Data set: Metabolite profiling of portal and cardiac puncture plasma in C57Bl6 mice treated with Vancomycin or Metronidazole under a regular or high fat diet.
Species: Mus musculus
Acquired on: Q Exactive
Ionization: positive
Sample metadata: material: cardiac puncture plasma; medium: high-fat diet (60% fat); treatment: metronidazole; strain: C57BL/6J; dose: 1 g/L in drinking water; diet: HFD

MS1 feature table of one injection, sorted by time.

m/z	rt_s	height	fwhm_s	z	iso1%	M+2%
716.428	580	2.1e5	12	-	-	-
127.105	581	1.4e6	2	-	-	-
513.651	581	1.9e5	8	-	-	-
144.101	581	8.5e5	4	1	10	-
122.070	582	1.2e6	4	1	7	-
188.127	582	7.0e5	14	-	-	-
144.047	582	2.7e5	4	-	-	-
139.122	582	2.4e5	25	-	-	-
144.981	582	1.1e6	17	1	5	61
513.317	582	3.7e5	9	-	-	-
167.012	583	1.6e6	2	-	-	-
483.631	583	2.1e5	4	-	-	-
102.127	586	2.8e6	9	-	-	-
125.985	586	1.5e6	6	-	-	-
167.012	586	1.5e6	3	-	-	-
173.077	586	2.8e5	18	-	-	-
84.959	587	3.0e5	19	-	-	-
527.658	587	3.9e5	10	-	-	-
174.159	587	4.1e5	5	1	9	-
118.085	588	5.3e5	3	-	-	-
171.148	589	6.4e5	2	-	-	-
527.992	589	2.9e5	9	3	52	-
148.042	589	6.6e5	4	1	6	-
413.128	589	2.1e5	4	1	21	10
167.012	590	1.4e6	4	-	-	-
102.127	592	2.7e6	3	-	-	-
512.982	592	2.6e5	10	-	-	-
125.985	593	1.4e6	23	-	-	-
167.012	593	1.4e6	3	-	-	-
171.148	593	7.8e5	16	-	-	-
276.153	593	2.8e5	6	1	14	-
102.127	595	2.7e6	4	-	-	-
227.112	595	9.3e5	5	1	10	-
118.085	596	4.3e5	4	-	-	-
542.333	596	2.7e5	11	3	82	-
167.012	597	1.4e6	7	-	-	-
241.153	597	1.1e6	9	1	13	-
373.216	597	1.9e5	5	1	18	-
170.091	599	2.8e6	3	-	-	-
118.085	600	4.0e5	5	-	-	-
75.100	601	4.7e5	1	1	2	-
139.122	602	2.0e5	144	-	-	-
102.127	602	2.8e6	7	-	-	-
167.012	602	1.2e6	2	-	-	-
527.658	603	2.2e5	12	3	72	-
118.085	603	3.8e5	2	-	-	-
167.012	603	1.2e6	4	-	-	-
102.127	607	2.8e6	3	-	-	-
161.127	607	3.2e5	5	-	-	-
167.012	607	1.2e6	6	-	-	-
118.085	609	3.5e5	2	-	-	-
171.148	611	6.4e5	21	-	-	-
357.210	611	4.5e5	6	1	18	-
81.017	613	2.3e5	5	-	-	-
355.152	613	3.0e5	7	1	14	6
167.012	614	1.1e6	2	-	-	-
118.085	614	3.2e5	4	-	-	-
170.091	615	1.5e6	5	-	-	-
125.985	616	1.1e6	25	-	-	-
75.100	616	4.5e5	1	1	3	-
118.085	617	2.8e5	1	-	-	-
132.101	617	2.4e5	59	-	-	-
167.012	620	1.0e6	7	-	-	-
118.085	620	3.0e5	6	-	-	-
81.017	620	2.4e5	10	-	-	-
188.114	620	2.0e5	4	2	16	-
84.959	620	2.2e5	2	-	-	-
170.091	621	5.0e5	6	-	-	-
75.100	621	4.4e5	1	-	-	-
102.127	622	2.8e6	15	-	-	-
175.143	622	3.3e6	2	1	8	-
128.070	623	1.9e5	12	-	-	-
84.959	623	2.1e5	3	-	-	-
167.012	624	1.0e6	3	-	-	-
144.981	624	5.2e5	4	-	-	-
118.086	624	3.1e5	6	-	-	-
113.107	624	4.0e5	5	-	-	-
171.148	627	6.0e5	1	-	-	-
167.012	627	9.1e5	1	-	-	-
144.981	628	4.9e5	2	-	-	-
102.127	628	2.8e6	15	-	-	-
171.148	628	5.9e5	2	-	-	-
81.017	628	2.2e5	18	-	-	-
84.959	628	2.1e5	10	-	-	-
173.077	628	3.4e5	43	1	10	-
167.012	630	9.2e5	1	-	-	-
118.085	631	2.8e5	4	-	-	-
144.981	631	5.3e5	9	1	7	-
84.959	634	2.1e5	19	-	-	-
104.106	636	5.5e5	6	1	5	-
296.064	636	3.2e5	3	1	13	-
537.192	636	2.2e5	3	1	21	-
121.068	637	6.5e5	4	-	-	-
118.085	637	2.8e5	7	-	-	-
125.985	640	9.4e5	13	-	-	-
75.099	641	4.8e5	8	-	-	-
260.195	641	2.4e5	4	1	15	-
171.148	641	6.2e5	13	-	-	-
102.127	643	2.7e6	2	-	-	-
167.012	643	9.3e5	4	-	-	-
163.132	643	6.6e5	5	-	-	-
75.099	645	4.5e5	1	-	-	-
167.012	647	9.2e5	9	-	-	-
171.148	647	5.9e5	4	-	-	-
75.100	648	4.2e5	1	-	-	-
144.981	650	6.0e5	13	-	-	-
81.017	653	2.2e5	27	-	-	-
102.127	654	2.8e6	11	-	-	-
171.148	654	6.2e5	6	-	-	-
123.593	655	4.1e5	2	-	-	-
118.085	656	2.3e5	20	-	-	-
246.179	656	1.8e6	4	1	12	1
123.593	656	4.9e5	3	-	-	-
102.127	656	2.6e6	2	-	-	-
75.099	657	4.9e5	2	1	1	-
75.100	658	4.8e5	1	1	1	-
167.012	658	8.8e5	2	-	-	-
171.148	659	6.2e5	3	-	-	-
205.153	659	3.5e5	5	-	-	-
102.127	661	2.7e6	5	-	-	-
167.012	661	8.7e5	5	-	-	-
171.148	661	6.1e5	2	-	-	-
132.101	661	2.2e5	13	-	-	-
171.148	665	5.8e5	3	-	-	-
243.142	666	3.6e5	6	2	18	-
242.640	667	1.4e6	6	-	-	-
167.012	667	8.3e5	2	-	-	-
102.127	667	2.7e6	9	-	-	-
84.959	667	1.9e5	45	-	-	-
171.148	669	6.0e5	6	-	-	-
167.012	670	8.2e5	2	-	-	-
144.981	670	5.9e5	36	-	-	-
132.101	670	2.4e5	10	-	-	-
163.132	672	7.2e5	30	-	-	-
129.101	672	2.4e5	2	-	-	-
167.012	673	8.0e5	6	-	-	-
171.148	673	5.9e5	5	-	-	-
129.101	676	8.1e5	4	-	-	-
81.017	676	2.1e5	66	-	-	-
129.101	677	6.9e5	3	-	-	-
102.127	677	2.6e6	6	-	-	-
184.072	679	2.2e6	15	-	-	-
214.646	681	3.6e5	5	2	26	-
130.085	681	2.8e5	7	1	8	-
167.012	683	8.2e5	13	-	-	-
75.099	683	4.7e5	4	-	-	-
132.101	685	2.3e5	39	-	-	-
171.148	686	5.8e5	16	-	-	-
102.127	687	2.7e6	4	-	-	-
75.099	687	4.4e5	1	-	-	-
102.127	690	2.7e6	5	1	7	-
179.127	692	2.4e6	6	2	17	-
357.247	692	8.7e5	6	1	17	3
128.070	693	1.9e5	6	1	8	-
167.012	694	7.5e5	3	-	-	-
146.164	695	2.9e6	133	-	-	-
171.148	696	6.1e5	11	-	-	-
144.981	696	5.9e5	12	-	-	-
147.168	697	2.3e5	109	-	-	-
102.127	699	2.7e6	5	-	-	-
128.070	699	1.9e5	8	-	-	-
75.099	703	4.3e5	1	-	-	-
128.070	704	2.0e5	1	-	-	-
144.981	704	6.4e5	19	-	-	-
135.101	705	2.4e5	13	-	-	-
102.127	705	2.8e6	13	-	-	-
125.985	706	8.7e5	3	-	-	-
185.127	707	3.9e5	6	1	4	-
125.985	708	8.8e5	10	-	-	-
102.127	714	2.6e6	5	-	-	-
167.012	715	7.5e5	9	-	-	-
171.148	716	6.4e5	14	-	-	-
125.985	719	7.9e5	2	-	-	-
163.132	720	7.3e5	105	-	-	-
171.148	720	5.8e5	4	-	-	-
125.985	721	8.4e5	2	-	-	-
167.012	721	8.0e5	2	-	-	-
128.070	721	1.9e5	8	-	-	-
144.981	722	5.7e5	4	-	-	-
135.101	723	2.7e5	78	1	8	-
79.021	723	3.5e6	1	-	-	-
171.148	725	5.8e5	1	-	-	-
102.127	728	2.7e6	10	-	-	-
171.148	735	5.7e5	5	-	-	-
102.127	736	2.6e6	6	-	-	-
132.101	737	2.1e5	17	-	-	-
75.100	739	4.1e5	1	-	-	-
128.070	739	2.0e5	14	-	-	-
102.127	740	2.6e6	5	-	-	-
167.012	740	7.0e5	2	-	-	-
132.101	740	2.0e5	2	-	-	-
171.148	742	5.7e5	7	-	-	-
144.981	742	5.8e5	16	-	-	-
79.021	743	3.5e6	2	-	-	-
125.985	746	8.1e5	4	-	-	-
144.981	748	5.5e5	7	-	-	-
167.012	749	7.5e5	10	-	-	-
171.148	749	5.7e5	11	-	-	-
81.017	750	1.9e5	24	-	-	-
79.021	751	3.4e6	2	-	-	-
118.064	752	2.1e5	222	-	-	-
125.985	754	8.2e5	62	-	-	-
167.012	754	7.1e5	44	-	-	-
144.981	755	5.6e5	5	-	-	-
132.101	758	2.1e5	52	-	-	-
79.021	761	3.4e6	2	-	-	-
171.148	761	5.5e5	4	-	-	-
128.070	762	1.9e5	18	-	-	-
102.127	764	2.7e6	12	-	-	-
144.981	764	5.4e5	11	-	-	-
79.021	765	3.1e6	1	-	-	-
128.070	766	2.0e5	16	-	-	-
75.100	769	3.8e5	2	-	-	-
171.148	769	5.3e5	2	-	-	-
144.981	769	4.9e5	2	-	-	-
279.684	773	3.3e5	7	2	42	-
171.148	773	5.5e5	9	-	-	-
102.127	782	2.5e6	18	-	-	-
144.981	782	4.7e5	14	-	-	-
79.021	782	3.4e6	4	-	-	-
171.148	785	5.5e5	2	-	-	-
79.021	785	3.4e6	2	-	-	-
171.148	788	5.6e5	3	-	-	-
79.021	789	3.3e6	2	-	-	-
163.132	790	7.3e5	56	-	-	-
79.021	790	3.2e6	2	-	-	-
171.148	793	5.5e5	4	-	-	-
135.101	794	2.2e5	6	1	10	-
102.127	795	2.5e6	3	-	-	-
102.127	796	2.5e6	1	-	-	-
79.021	797	3.3e6	2	-	-	-
167.012	798	6.3e5	3	-	-	-
171.148	802	5.5e5	11	-	-	-
79.021	802	3.1e6	2	-	-	-
167.012	802	6.3e5	5	-	-	-
79.021	804	3.2e6	3	-	-	-
167.012	805	6.8e5	1	-	-	-
171.148	806	5.1e5	1	-	-	-
171.148	809	5.4e5	2	-	-	-
135.101	809	2.4e5	20	-	-	-
79.021	809	2.9e6	2	-	-	-
79.021	812	3.2e6	2	-	-	-
79.021	812	3.2e6	2	-	-	-
146.164	812	1.2e6	85	-	-	-
167.012	813	6.4e5	25	-	-	-
102.127	815	2.3e6	2	-	-	-
79.021	817	2.8e6	2	-	-	-
79.021	818	3.2e6	2	-	-	-
102.127	818	2.5e6	1	-	-	-
171.148	819	5.8e5	26	-	-	-
144.981	820	5.3e5	40	-	-	-
79.021	821	3.1e6	2	-	-	-
79.021	825	3.0e6	2	-	-	-
144.981	825	4.7e5	2	-	-	-
125.985	826	7.8e5	67	-	-	-
79.021	827	3.1e6	5	-	-	-
102.127	827	2.6e6	11	-	-	-
144.981	828	4.4e5	6	-	-	-
129.101	829	3.1e5	3	-	-	-
128.070	829	2.0e5	41	-	-	-
129.101	830	3.6e5	4	-	-	-
79.021	832	3.0e6	3	-	-	-
102.127	832	2.5e6	5	-	-	-
79.021	833	2.9e6	2	-	-	-
167.012	834	5.9e5	5	-	-	-
167.012	836	5.9e5	2	-	-	-
144.981	836	4.8e5	3	-	-	-
171.148	838	5.4e5	5	-	-	-
79.021	839	2.7e6	1	-	-	-
167.012	843	6.1e5	10	-	-	-
171.148	843	5.8e5	3	-	-	-
171.148	845	5.0e5	2	-	-	-
171.148	847	5.3e5	5	-	-	-
102.127	851	2.4e6	4	-	-	-
167.012	851	6.0e5	7	-	-	-
144.981	851	5.3e5	26	-	-	-
171.148	854	5.5e5	13	-	-	-
146.979	854	3.5e5	96	-	-	-
167.012	855	6.3e5	2	-	-	-
102.127	855	2.5e6	11	-	-	-
79.021	856	2.7e6	1	-	-	-
167.012	858	6.4e5	11	-	-	-
79.021	860	2.6e6	2	-	-	-
79.021	867	2.8e6	7	-	-	-
102.127	867	2.4e6	2	-	-	-
182.984	870	1.4e6	250	-	-	-
103.130	870	1.9e5	112	-	-	-
171.148	872	5.6e5	16	-	-	-
79.021	873	2.7e6	3	-	-	-
79.021	880	2.8e6	4	-	-	-
163.132	880	7.3e5	46	-	-	-
100.075	880	1.9e5	83	-	-	-
171.148	883	5.4e5	3	-	-	-
125.986	883	7.2e5	5	-	-	-
79.021	883	2.6e6	4	-	-	-
102.127	884	2.4e6	20	-	-	-
79.021	885	2.6e6	1	-	-	-
163.132	886	7.5e5	41	-	-	-
171.148	886	5.4e5	3	-	-	-
79.021	887	2.6e6	5	-	-	-
79.021	890	2.4e6	1	-	-	-
144.981	890	3.9e5	3	1	7	-
167.012	892	6.4e5	29	-	-	-
79.021	895	2.4e6	2	-	-	-
102.127	896	2.3e6	1	-	-	-
79.021	896	2.5e6	3	-	-	-
102.127	897	2.4e6	3	-	-	-
167.012	897	6.6e5	15	-	-	-
79.021	898	2.3e6	2	-	-	-
135.101	899	2.4e5	79	-	-	-
102.127	901	2.3e6	4	-	-	-
79.021	905	2.5e6	3	-	-	-
102.127	905	2.5e6	4	-	-	-
171.148	909	5.6e5	14	-	-	-
79.021	910	2.1e6	2	-	-	-
79.021	911	2.5e6	4	-	-	-
102.127	911	2.4e6	2	-	-	-
167.012	911	5.9e5	3	-	-	-
79.021	915	2.3e6	3	-	-	-
102.127	915	2.4e6	6	-	-	-
167.012	915	6.1e5	2	-	-	-
206.151	915	4.3e5	13	2	27	-
144.981	916	3.9e5	20	-	-	-
79.021	921	2.4e6	5	-	-	-
79.021	922	2.3e6	1	-	-	-
75.099	922	4.5e5	7	-	-	-
167.012	923	6.3e5	8	-	-	-
102.127	924	2.4e6	12	-	-	-
171.148	924	5.4e5	12	-	-	-
163.132	927	6.8e5	4	-	-	-
75.099	931	4.4e5	4	-	-	-
163.132	931	7.0e5	4	-	-	-
167.012	931	6.3e5	7	-	-	-
79.021	936	2.3e6	1	-	-	-
102.127	939	2.5e6	12	-	-	-
79.021	939	2.3e6	2	-	-	-
163.132	939	6.9e5	12	-	-	-
79.021	942	2.3e6	2	-	-	-
75.099	944	4.3e5	9	-	-	-
79.021	947	2.2e6	2	-	-	-
102.127	947	2.3e6	2	-	-	-
259.146	948	2.0e5	254	-	-	-
102.127	952	2.3e6	5	-	-	-
167.012	953	6.2e5	9	-	-	-
102.127	954	2.4e6	8	-	-	-
79.021	954	2.3e6	4	-	-	-
144.981	954	4.0e5	11	-	-	-
167.012	955	6.3e5	3	-	-	-
79.021	958	1.9e6	2	-	-	-
144.981	959	4.2e5	4	-	-	-
